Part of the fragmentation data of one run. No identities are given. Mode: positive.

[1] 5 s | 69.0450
# m/e;Height
69.045;1411
67.510;2125
58.505;420
56.965;9999

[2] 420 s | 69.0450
# m/e;Height
69.045;9999
55.042;67

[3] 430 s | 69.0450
# m/e;Height
69.045;9999
55.042;64

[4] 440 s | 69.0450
# m/e;Height
69.045;9999
55.042;52

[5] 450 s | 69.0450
# m/e;Height
69.045;9999
55.042;59

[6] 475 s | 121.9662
# m/e;Height
121.966;655
97.029;304
90.948;392
88.023;6015
79.018;9999
72.937;704
70.013;1322
62.929;397
56.965;2253

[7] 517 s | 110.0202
# m/e;Height
97.010;709
96.009;1299
88.952;253
88.004;1042
87.004;9999
86.006;226
77.999;540
70.942;501

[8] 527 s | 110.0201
# m/e;Height
97.010;766
96.009;1338
88.004;877
87.004;9999
86.007;210
77.999;557
70.942;428

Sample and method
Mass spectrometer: Q-Exactive
Sample: run type: blank; method: C18 reversed-phase, positive mode, Q-Exactive
Title: Mouse Blood Metabolites
Tags: Mouse, Blood
